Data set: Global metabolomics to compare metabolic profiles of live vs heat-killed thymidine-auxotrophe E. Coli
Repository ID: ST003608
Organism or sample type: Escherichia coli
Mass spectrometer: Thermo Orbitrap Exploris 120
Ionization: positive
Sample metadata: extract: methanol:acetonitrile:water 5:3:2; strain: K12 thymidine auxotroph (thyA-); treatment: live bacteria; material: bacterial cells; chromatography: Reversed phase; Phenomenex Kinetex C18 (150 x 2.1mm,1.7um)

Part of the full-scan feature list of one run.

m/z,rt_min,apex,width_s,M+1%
133.530,2.39,3.3e4,8,-
269.208,2.39,5.7e4,2,-
529.881,2.40,7.5e4,3,-
175.098,2.40,6.2e4,2,-
634.876,2.40,4.1e4,29,-
321.166,2.40,6.7e4,2,-
478.348,2.40,6.0e4,2,-
456.838,2.40,4.9e4,2,-
383.363,2.40,4.4e4,3,-
527.403,2.41,2.3e5,3,57
183.988,2.41,4.6e4,4,-
447.347,2.41,4.5e4,19,-
90.008,2.41,3.7e4,4,-
675.677,2.41,7.6e4,2,56
658.442,2.41,5.6e4,13,42
530.382,2.41,4.3e4,4,-
439.267,2.41,3.2e4,1,-
90.977,2.42,5.4e5,13,-
113.964,2.42,1.1e5,15,-
360.362,2.42,1.1e5,3,31
566.889,2.42,7.0e4,29,-
696.270,2.42,5.8e4,3,-
84.586,2.42,3.7e4,3,-
158.092,2.42,3.6e4,9,-
237.661,2.42,3.4e4,2,-
471.105,2.42,3.3e4,34,-
636.460,2.42,1.4e5,14,-
735.662,2.42,1.3e5,39,-
321.315,2.42,6.9e4,3,-
205.017,2.42,6.4e4,16,-
214.180,2.42,5.8e4,2,-
438.267,2.42,5.4e4,2,-
744.554,2.42,4.0e4,42,-
105.954,2.42,3.5e4,11,-
647.441,2.43,5.0e4,3,-
164.119,2.43,3.4e4,10,-
508.369,2.43,3.4e4,3,-
136.022,2.43,3.3e4,9,-
194.117,2.43,3.3e4,3,-
247.167,2.43,3.2e4,28,-
175.098,2.43,8.4e4,1,-
169.108,2.43,3.7e4,19,-
216.124,2.43,3.6e4,16,-
352.246,2.44,2.4e5,3,-
505.390,2.44,2.0e5,4,53
170.118,2.44,1.2e5,1,-
507.868,2.44,7.0e4,2,-
375.322,2.44,6.3e4,3,-
70.048,2.44,3.3e4,6,-
717.455,2.44,5.3e4,3,48
144.984,2.44,4.2e4,4,-
678.479,2.44,4.1e4,2,-
647.943,2.44,3.7e4,2,-
425.215,2.45,2.0e5,36,-
159.969,2.45,5.0e4,1,-
90.008,2.45,4.2e4,4,-
674.505,2.45,3.9e4,1,-
83.061,2.45,1.1e6,6,-
151.098,2.45,2.7e5,13,-
177.113,2.45,1.2e5,8,-
99.092,2.45,9.4e4,3,-
634.453,2.45,6.2e4,3,-
220.156,2.45,3.5e4,19,-
126.103,2.46,4.3e5,8,-
153.114,2.46,3.6e5,13,-
167.129,2.46,1.6e5,7,-
140.118,2.46,9.0e4,2,-
194.140,2.46,8.9e4,15,-
590.427,2.46,7.0e4,2,35
630.479,2.46,5.2e4,2,-
285.334,2.46,3.9e4,10,-
99.055,2.46,6.8e5,4,-
110.071,2.46,5.0e5,12,7
101.071,2.46,4.4e5,9,-
128.118,2.46,3.9e5,8,-
97.076,2.46,3.2e5,6,-
112.087,2.46,2.9e5,8,-
111.092,2.46,2.3e5,9,-
101.035,2.46,2.1e5,9,-
136.087,2.46,1.9e5,3,-
87.092,2.46,1.8e5,5,-
125.090,2.46,1.3e5,2,-
155.129,2.46,1.1e5,11,-
175.098,2.46,9.2e4,2,-
152.118,2.46,8.6e4,6,-
180.124,2.46,7.7e4,5,-
131.082,2.46,7.4e4,12,-
233.151,2.46,4.4e4,8,-
711.408,2.46,3.6e4,2,-
134.071,2.46,3.6e4,6,-
229.120,2.46,3.6e4,13,-
193.108,2.46,3.2e4,8,-
135.079,2.46,3.2e4,8,-
117.066,2.46,3.1e4,12,-
174.077,2.46,3.1e4,3,-
483.377,2.47,1.3e5,3,40
454.278,2.47,1.1e5,2,-
586.453,2.47,7.3e4,1,-
76.039,2.47,5.6e4,7,-
228.196,2.47,3.6e4,1,-
